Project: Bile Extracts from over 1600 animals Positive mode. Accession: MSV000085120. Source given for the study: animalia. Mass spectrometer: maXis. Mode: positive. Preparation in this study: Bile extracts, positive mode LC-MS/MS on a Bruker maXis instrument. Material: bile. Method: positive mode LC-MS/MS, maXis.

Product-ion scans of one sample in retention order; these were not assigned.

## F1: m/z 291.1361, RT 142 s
291.1345 10
274.1278 27
273.1246 100
255.1191 10
245.1236 23
228.1023 9
227.1202 63
214.1159 16
214.0905 7
199.1240 17
186.1144 23
186.0904 9
185.0987 7
118.0904 7

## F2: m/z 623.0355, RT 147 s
623.0344 96
558.0150 33
541.0084 14
540.0062 100
477.9890 46
475.9985 25
457.9885 9
455.9902 24
415.9751 15
413.9790 14
393.9727 27
373.9667 7
351.9598 10
331.9557 14

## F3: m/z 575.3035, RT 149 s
375.1945 18
357.1723 18
301.0751 29
289.1475 21
288.1556 100
286.1415 13
270.1474 36
268.1324 13
199.1060 42
191.1058 53
185.0982 13
183.1170 14
173.0964 13
171.1143 33

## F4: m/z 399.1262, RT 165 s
399.1234 100
382.1001 10
356.1177 23
285.0868 10
282.0908 6
279.0798 23
265.0692 6
256.0226 7
178.0537 7
166.0567 6
154.0572 8
152.0735 9
138.0631 9
110.0605 8

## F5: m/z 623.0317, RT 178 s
623.0325 97
558.0178 40
541.0124 9
540.0063 100
477.9869 40
475.9929 28
457.9868 9
455.9849 18
415.9776 19
413.9767 13
395.9709 8
393.9713 27
351.9550 11
331.9532 15

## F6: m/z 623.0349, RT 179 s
623.0322 89
558.0156 33
541.0167 10
540.0062 100
477.9868 35
475.9888 25
455.9884 21
415.9743 14
413.9767 17
393.9713 20
351.9573 10
331.9535 16
291.9409 8
289.9404 7

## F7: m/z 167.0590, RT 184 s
152.0239 53
151.0224 100
150.0430 33
133.0194 77

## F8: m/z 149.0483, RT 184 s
135.0283 100
133.0145 99

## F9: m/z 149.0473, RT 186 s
149.0508 12
135.0145 27
134.0207 25
133.0921 11
133.0149 100
120.9821 15
119.0746 12
115.9995 11
115.0053 42
114.9669 10

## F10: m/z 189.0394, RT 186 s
170.0405 7
169.0369 100
168.0559 2
167.0597 19
157.0013 2
152.0203 2
151.0268 16
149.0459 6
133.0141 11

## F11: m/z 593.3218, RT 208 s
593.3220 100
469.3202 17
468.3070 37
301.1129 6
265.1858 6
255.0711 8
219.0919 7
213.1186 7
208.0478 6
185.1330 6
175.1154 7
173.1304 6
128.1042 8
126.0267 13

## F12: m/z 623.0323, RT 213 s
623.0311 92
558.0167 30
541.0087 13
540.0062 100
477.9890 42
475.9938 23
457.9814 8
455.9870 21
415.9737 15
413.9771 17
393.9705 25
351.9591 10
331.9547 12
175.1216 9

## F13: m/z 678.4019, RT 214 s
676.3083 27
675.3031 25
675.2529 10
602.2517 6
522.3004 10
521.2999 22
521.1856 6
279.1015 17
272.1050 5
244.1280 6
175.1158 11
147.1159 100
130.0887 29
109.1079 5

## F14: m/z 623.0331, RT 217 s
623.0330 92
561.2948 10
558.0188 33
541.0116 13
540.0071 100
477.9902 41
475.9916 26
455.9857 22
415.9731 15
413.9753 16
393.9710 25
351.9616 9
331.9534 15
289.9445 8

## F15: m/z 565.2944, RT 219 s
565.2923 100
441.2778 8
440.2788 36
439.2899 4
431.3091 2
413.3005 4
395.2923 5
224.1310 3
217.1596 5
213.0882 2
199.1506 5
184.1031 3
175.1475 3
157.1034 3

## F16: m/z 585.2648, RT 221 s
585.2639 100
567.2841 2
507.3189 4
489.2985 2
462.2570 4
461.2520 12
460.2515 40
431.2969 2
244.1035 6
217.1569 4
208.0697 3
185.1732 2
175.1517 2
136.0778 2

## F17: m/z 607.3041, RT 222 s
607.3052 100
483.3021 6
482.2872 21
481.3172 2
301.1180 1
275.1023 4
255.2058 2
255.1065 2
250.1081 1
217.1633 4
208.0643 2
199.1498 3
175.1457 2
126.0255 2

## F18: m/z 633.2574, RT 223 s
485.2366 4
302.1130 10
301.1151 62
284.1063 7
283.1107 30
283.0550 4
266.0887 4
257.1249 4
256.1161 15
255.1129 100
255.0735 9
242.1045 6
241.1019 5
227.1188 5

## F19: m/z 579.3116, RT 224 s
579.3043 40
577.3152 84
576.3162 100
576.2227 8
575.2964 6
462.2637 7
454.2958 12
452.3005 17
451.3012 39
450.3012 19
337.2563 8
208.0686 9
199.1482 7
126.0243 14

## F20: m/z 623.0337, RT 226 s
623.0314 92
558.0184 37
541.0097 14
540.0063 100
477.9892 39
475.9930 24
457.9796 7
455.9877 19
415.9738 16
413.9771 15
393.9707 25
351.9593 11
331.9555 14
289.9473 7

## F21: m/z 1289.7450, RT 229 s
1031.6006 15
977.5604 14
516.2911 20
514.2818 50
512.2616 23
498.2856 34
496.2747 18
494.2493 13
481.2831 29
480.2754 90
478.2687 18
463.2680 29
462.2652 100
460.2419 16

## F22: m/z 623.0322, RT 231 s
623.0309 93
558.0178 35
541.0078 12
540.0050 100
477.9901 40
475.9944 23
457.9865 7
455.9862 21
415.9699 12
413.9745 14
393.9709 26
351.9579 10
331.9542 11
289.9431 7

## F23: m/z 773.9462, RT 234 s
517.3027 3
516.2968 10
499.2903 9
498.2872 26
482.2783 7
481.2794 21
480.2769 69
464.2680 9
463.2691 29
462.2662 100
338.2548 6
337.2515 20
319.2412 4
126.0249 3

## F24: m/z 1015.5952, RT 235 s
516.2980 10
499.2902 7
498.2859 26
483.2900 5
482.2852 14
481.2794 21
480.2760 67
466.2846 7
465.2839 25
464.2795 79
463.2699 27
462.2654 100
338.2542 5
337.2497 17

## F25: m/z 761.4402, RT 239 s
486.2519 2
483.2953 3
482.2898 7
466.2808 9
465.2844 33
464.2807 100
339.2667 5
208.0660 2
201.1649 3

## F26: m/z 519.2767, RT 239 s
504.2307 11
503.2310 28
502.2276 100
483.2533 5
466.2829 7
465.2839 24
464.2806 77
339.2667 15
215.1804 9
208.0641 9
201.1652 16
175.1497 9
161.1348 6
126.0250 7

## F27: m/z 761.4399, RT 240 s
522.2760 3
486.2543 3
483.2960 3
482.2917 8
466.2801 9
465.2834 29
464.2806 100
462.2655 2
339.2664 5
215.1824 2
208.0665 2
201.1649 3

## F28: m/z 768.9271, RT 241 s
520.2383 2
503.2328 3
502.2287 9
483.2987 2
482.2888 6
466.2840 9
465.2855 31
464.2804 100
339.2669 6
215.1787 2
208.0658 3
201.1641 3
126.0245 2

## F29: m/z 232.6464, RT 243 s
201.1673 10
197.1354 9
173.1342 16
161.1358 22
159.1202 19
147.1196 17
145.1044 13
133.1042 12
131.0880 10
126.0249 100
119.0910 13
108.0150 18
107.0891 12
105.0734 13

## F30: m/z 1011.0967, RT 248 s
1000.6146 5
999.6038 7
523.2837 9
522.2850 33
500.3038 15
498.2877 5
484.2959 5
483.2988 13
482.2928 40
480.2768 7
466.2838 10
465.2858 30
464.2804 100
462.2617 6

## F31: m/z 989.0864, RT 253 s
501.3072 6
500.3009 16
484.2953 4
483.2967 13
482.2911 42
480.2614 6
479.2628 17
478.2606 54
466.2813 9
465.2857 29
464.2809 100

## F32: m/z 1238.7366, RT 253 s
1001.6043 16
1000.6068 32
999.6066 55
981.5942 5
501.3036 15
500.3026 45
484.2933 8
483.2957 23
482.2926 84
479.2662 8
478.2605 29
466.2821 10
465.2861 32
464.2807 100

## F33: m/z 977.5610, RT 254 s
482.2896 8
480.2622 11
479.2638 30
478.2607 100
466.2820 7
465.2865 22
464.2810 82
460.2505 6
354.2494 3
353.2460 14
339.2672 3
335.2334 5
208.0646 3
126.0245 3

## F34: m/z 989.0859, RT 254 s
502.3022 2
501.3060 4
500.3043 13
484.2931 4
483.2934 12
482.2917 40
480.2616 5
479.2649 18
478.2606 57
466.2818 9
465.2849 30
464.2813 100

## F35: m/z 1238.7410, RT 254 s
1001.6055 17
1000.6085 31
999.6043 50
981.5939 6
501.3074 12
500.3033 47
484.2925 7
483.2945 25
482.2924 76
479.2628 8
478.2596 26
466.2829 10
465.2845 35
464.2820 100

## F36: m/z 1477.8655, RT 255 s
1001.6074 12
1000.6074 24
999.6024 43
977.5612 4
501.3064 15
500.3026 46
484.2955 8
483.2936 23
482.2922 81
479.2632 9
478.2612 25
466.2838 9
465.2847 31
464.2812 100

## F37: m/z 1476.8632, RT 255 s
1001.5964 9
1000.6111 23
999.6048 37
981.5820 4
501.3057 13
500.3034 44
484.2927 7
483.2957 23
482.2925 70
479.2639 6
478.2624 23
466.2824 8
465.2837 28
464.2809 100

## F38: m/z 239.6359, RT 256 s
199.1535 7
189.1637 12
175.1083 7
173.1000 13
161.0980 12
149.0998 7
147.1210 8
145.1051 9
143.0901 8
133.1036 26
126.0247 100
119.0859 9
108.0126 19
107.0849 7

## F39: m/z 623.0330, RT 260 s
623.0320 91
558.0197 37
541.0093 12
540.0053 100
539.9102 7
477.9887 37
475.9941 27
455.9865 20
415.9750 14
413.9738 16
393.9680 20
351.9585 11
331.9537 11
289.9420 7

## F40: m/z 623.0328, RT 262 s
623.0327 84
558.0175 35
541.0089 10
540.0065 100
477.9896 41
475.9929 24
455.9878 21
415.9727 16
413.9797 17
393.9701 25
351.9592 11
331.9542 15
289.9432 7
287.9454 7

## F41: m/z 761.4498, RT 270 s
524.2835 6
523.2908 18
522.2853 50
505.2814 9
504.2753 26
487.2682 8
486.2671 23
483.2958 5
482.2932 11
466.2791 12
465.2867 40
464.2811 100
462.2687 7
339.2671 3

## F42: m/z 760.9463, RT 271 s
524.2748 4
523.2882 15
522.2858 45
505.2819 6
504.2748 22
487.2687 8
486.2642 22
483.2943 3
482.2904 11
466.2851 10
465.2876 34
464.2810 100
462.2630 4
339.2711 4

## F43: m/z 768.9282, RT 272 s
522.2802 5
504.2732 3
503.2274 3
502.2248 7
483.2937 4
482.2935 7
466.2856 10
465.2834 34
464.2829 100
340.2632 3
339.2658 6
208.0714 3
201.1671 5
126.0273 3

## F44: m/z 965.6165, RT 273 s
467.3198 6
466.3130 24
465.2830 6
464.2827 24
449.3059 6
448.3057 22
431.2968 16
430.2942 73
414.2925 5
413.2872 30
412.2829 100
338.2546 6
337.2515 21
319.2408 4

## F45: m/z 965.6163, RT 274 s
522.2812 5
478.2660 9
467.3249 7
466.3094 15
465.2845 15
464.2823 46
449.3123 8
448.3073 21
431.2999 22
430.2951 62
413.2867 38
412.2836 100
338.2587 5
337.2504 24

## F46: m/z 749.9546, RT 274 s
500.3057 2
483.2954 3
482.2916 12
466.2825 9
465.2853 32
464.2814 100
339.2670 4

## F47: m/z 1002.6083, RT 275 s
500.3015 3
483.2955 4
482.2921 14
466.2834 9
465.2850 32
464.2818 100
339.2675 2

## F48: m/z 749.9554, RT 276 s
500.3031 2
483.2917 3
482.2912 12
466.2844 9
465.2850 31
464.2815 100
339.2657 4
208.0648 2

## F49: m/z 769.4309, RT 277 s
522.2842 6
522.2348 2
504.2786 2
504.2438 2
502.2345 7
486.2729 3
482.2918 8
466.2817 9
465.2848 34
464.2810 100
417.3381 3
339.2611 6
321.2651 3
208.0645 3

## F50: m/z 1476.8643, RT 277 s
1002.6207 8
1001.6050 28
1000.6052 62
999.6025 94
977.5515 12
501.3087 23
500.3030 78
483.2969 27
482.2932 100
479.2699 10
478.2608 36
466.2849 11
465.2832 27
464.2822 89

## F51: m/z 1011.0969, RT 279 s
999.6061 9
523.2889 16
522.2868 55
504.2655 5
500.3035 15
484.2933 6
483.2975 11
482.2921 37
480.2721 8
478.2604 26
466.2865 10
465.2846 27
464.2829 100
462.2630 6

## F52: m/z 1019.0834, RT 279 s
999.6141 5
523.2961 12
522.2841 37
501.3128 6
500.3043 14
484.2934 5
483.2948 14
482.2928 41
480.2701 5
478.2625 8
466.2821 11
465.2825 30
464.2813 100
462.2691 7

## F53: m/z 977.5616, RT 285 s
500.2455 4
482.2909 8
480.2671 8
479.2635 29
478.2616 100
466.2854 7
465.2843 27
464.2811 92
462.2649 3
460.2505 5
354.2458 3
353.2465 10
335.2376 5
126.0254 3

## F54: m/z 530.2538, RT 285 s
417.3343 14
400.3299 10
399.3238 100
381.3125 42
308.1678 17
280.1687 9
263.1490 14
255.2131 12
253.1920 12
241.1986 8
227.1827 8
222.1868 12
159.1187 9
145.0645 17

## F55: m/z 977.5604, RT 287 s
522.2842 4
500.2422 11
482.2908 7
480.2647 11
479.2654 35
478.2612 100
466.2845 6
465.2849 21
464.2816 76
460.2527 7
354.2513 3
353.2458 12
335.2334 6
126.0242 3

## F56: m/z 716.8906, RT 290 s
480.2632 9
479.2634 31
478.2612 100
461.2533 2
460.2502 8
354.2523 5
353.2461 18
342.1737 4
336.2394 3
335.2360 9
126.0244 3

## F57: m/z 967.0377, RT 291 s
501.2487 2
500.3014 3
500.2420 8
483.2991 3
482.2975 7
480.2633 11
479.2636 25
478.2616 100
466.2909 2
465.2796 6
464.2828 18
460.2527 2
353.2408 2

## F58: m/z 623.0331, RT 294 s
623.0341 99
558.0182 36
541.0109 14
540.0064 100
477.9904 40
475.9933 22
457.9859 7
455.9872 19
415.9689 13
413.9757 15
393.9718 24
351.9600 10
331.9543 13
289.9447 8

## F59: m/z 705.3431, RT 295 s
466.2787 16
465.2871 36
464.2790 96
340.2745 11
339.2688 21
224.0551 29
215.1788 16
208.0623 31
206.0456 38
201.1669 32
175.1501 13
163.0573 10
162.0571 100
126.0270 18

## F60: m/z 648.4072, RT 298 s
648.4047 24
551.3652 14
533.3268 16
505.3542 8
488.3244 7
268.2244 15
253.1318 35
249.1006 10
235.1230 23
221.1035 14
156.0791 9
111.0769 9
110.0746 100
101.0745 9

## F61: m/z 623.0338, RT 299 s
623.0324 100
558.0182 31
541.0082 13
540.0059 98
477.9888 38
475.9940 22
455.9890 21
415.9728 13
413.9768 16
393.9702 25
351.9579 10
331.9551 15
289.9435 6
140.0373 26

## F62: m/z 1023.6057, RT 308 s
465.2687 3
464.2723 11
463.2695 32
462.2663 100
461.2550 3
460.2490 9
382.2043 5
338.2566 2
337.2539 9
319.2437 2
208.0672 3
199.1502 3
161.1356 2
126.0243 4

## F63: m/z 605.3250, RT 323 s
588.3159 10
587.3195 28
507.3320 5
506.3268 6
464.2876 10
462.3027 10
339.2637 9
321.2601 8
201.1656 6
175.1511 6
161.1362 5
126.0250 4
125.0434 6
124.0419 100

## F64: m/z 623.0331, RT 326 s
623.0303 82
558.0161 31
541.0096 10
540.0082 100
477.9891 41
475.9963 15
455.9906 18
415.9730 14
413.9777 11
393.9733 26
353.9524 7
351.9593 7
331.9587 11
289.9423 8

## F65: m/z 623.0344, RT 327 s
623.0287 91
558.0169 35
541.0096 12
540.0062 100
477.9907 41
475.9917 26
455.9857 22
415.9699 12
413.9786 19
393.9722 26
351.9625 7
331.9519 14
289.9458 11
245.9361 7

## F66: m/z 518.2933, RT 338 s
518.2936 46
393.2720 69
365.2835 83
297.2200 85
269.1918 48
267.1734 67
201.1657 86
173.1355 46
173.0987 67
161.1349 77
159.1197 61
157.1039 50
145.1033 50
126.0244 100

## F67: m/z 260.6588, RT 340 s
201.1324 8
175.1507 7
175.1144 14
173.0985 22
161.1347 11
161.1000 10
147.1178 16
134.1067 9
133.1033 99
131.0887 8
126.0237 100
109.1043 9
108.0148 16
105.0742 12

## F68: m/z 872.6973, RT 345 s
418.3395 14
417.3325 48
403.3186 16
400.3287 17
399.3229 56
386.3115 28
385.3081 100
382.3144 16
381.3143 67
368.2998 13
367.2978 46
363.3039 31
127.1149 15
109.1053 13

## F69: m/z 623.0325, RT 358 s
623.0323 100
558.0185 29
557.2809 9
541.0113 14
540.0065 93
477.9882 39
475.9935 25
455.9860 23
415.9696 12
413.9720 17
393.9683 23
351.9582 8
331.9544 14
289.9458 8

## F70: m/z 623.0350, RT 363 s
623.0315 100
558.0208 28
541.0092 16
540.0076 100
477.9915 48
475.9928 25
455.9895 32
415.9728 17
413.9814 19
393.9643 24
351.9520 11
331.9571 23
287.9496 10
184.0772 16

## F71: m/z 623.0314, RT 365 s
623.0311 93
558.0174 37
541.0052 12
540.0067 100
477.9881 50
475.9940 24
457.9805 9
455.9894 25
415.9732 10
413.9780 17
393.9680 23
351.9554 10
331.9545 14
290.9292 9

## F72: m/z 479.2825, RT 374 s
383.3229 5
382.3160 24
381.3134 100
339.2900 8
308.2950 6
245.2279 18
189.1656 8
175.1134 7
173.0989 5
163.1154 5
161.1333 10
161.0979 7
149.1367 6
133.1022 5

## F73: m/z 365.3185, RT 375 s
363.3151 100
362.3233 40
253.1934 16
239.1890 11
213.1672 15
185.1363 21
173.1358 20
147.1224 12
145.1036 16
139.0727 13
133.1089 12
126.0699 13
109.1093 13
95.0917 20

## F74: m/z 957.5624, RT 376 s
481.2859 7
480.2877 31
479.2808 100
479.1511 2
400.3241 2
399.3243 6
383.3179 3
382.3184 21
381.3138 78
245.2275 3

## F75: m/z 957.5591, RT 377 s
482.2880 2
481.2838 9
480.2842 28
479.2803 100
400.3301 2
399.3230 9
383.3216 4
382.3166 22
381.3130 86
381.2181 3
245.2265 6
142.9412 2

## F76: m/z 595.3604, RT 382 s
593.3639 100
571.2663 27
553.2555 95
495.2431 30
407.2004 31
365.3215 26
291.2323 42
283.1721 27
247.2042 50
213.1268 30
189.1028 27
184.0752 36
134.0909 25
133.0906 80

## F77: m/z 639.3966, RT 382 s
637.3967 100
451.2320 22
291.2299 39
283.1649 30
249.2189 26
247.2043 45
209.1525 25
187.1503 23
177.1166 28
165.0970 25
149.1014 27
147.0653 29
133.0897 33
121.0699 56

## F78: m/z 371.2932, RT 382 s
371.2916 75
215.1777 94
201.1646 100
189.1658 39
187.1531 43
175.1511 51
161.1347 88
159.1203 42
149.1339 50
147.1198 73
135.1212 67
133.1058 69
115.0786 40
107.0878 38

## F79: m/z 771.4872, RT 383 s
771.4869 100
768.5524 1
627.5317 1
459.3398 1
365.2844 1
364.2846 1
353.2610 1
351.2561 1
291.2345 1
247.2047 1
184.0732 3
133.0908 1

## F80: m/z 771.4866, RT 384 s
771.4865 100
627.5333 1
184.0743 1

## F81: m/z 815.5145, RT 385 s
815.5129 100
247.2094 1
184.0750 2
133.0901 1

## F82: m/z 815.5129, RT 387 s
815.5129 100
683.4424 1
292.2348 1
291.2258 1
248.2030 1
247.2036 1
184.0737 5

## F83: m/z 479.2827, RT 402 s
479.2899 18
477.3177 100
399.3271 9
382.3141 7
381.3119 29
343.1931 18
310.3094 8
245.2275 8
175.1104 8
163.1123 7
161.0968 8
149.0980 6
135.1188 6
107.0912 5

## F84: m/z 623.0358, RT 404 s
623.0359 98
558.0128 41
541.0067 13
540.0034 100
477.9890 39
475.9971 22
457.9810 11
455.9861 22
415.9721 17
413.9781 19
393.9704 31
351.9634 13
331.9462 12
289.9423 11

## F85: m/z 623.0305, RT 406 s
623.0314 99
558.0151 33
540.9985 15
540.0032 100
477.9905 40
476.0011 20
457.9850 9
455.9859 22
415.9700 16
413.9796 18
393.9744 21
351.9647 13
331.9544 15
289.9417 12

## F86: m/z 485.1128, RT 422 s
485.1089 100
483.3389 4
375.1721 10
319.1153 9
302.0606 4
301.0542 11
300.0624 4
299.0626 5
263.0529 4
227.0419 7
227.0177 4
226.0491 8
225.0464 7
223.0631 5

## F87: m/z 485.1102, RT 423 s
485.1102 100
483.3438 5
375.1731 10
319.0938 4
302.0614 7
301.0625 14
300.0598 5
299.0621 6
263.0409 4
227.0443 18
226.0443 7
225.0445 9
201.1673 4
184.0728 6

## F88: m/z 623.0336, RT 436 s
623.0334 100
558.0168 38
541.0071 8
540.0049 98
477.9874 40
475.9949 29
455.9865 22
415.9687 13
413.9778 16
393.9668 18
351.9531 9
331.9540 11
289.9430 9
269.9363 9

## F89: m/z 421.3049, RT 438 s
421.3040 100
419.2884 7
419.2592 10
351.1566 4
343.1982 5
283.2160 7
277.2023 5
266.2722 5
195.1112 5
171.1407 18
165.0159 4
149.1308 7
121.0971 4
95.0922 5

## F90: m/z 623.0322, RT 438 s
623.0318 78
558.0198 36
541.0131 9
540.0046 100
477.9877 42
475.9901 25
455.9872 20
415.9704 15
413.9774 15
393.9703 22
351.9636 10
331.9518 12
269.9383 10
123.0467 9

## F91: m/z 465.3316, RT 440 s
465.3267 100
463.3084 39
448.3320 11
447.3258 24
421.3030 9
365.2857 14
300.0573 8
299.0696 10
239.1900 8
225.0495 17
208.0594 8
201.1527 12
167.0542 9
157.1000 8
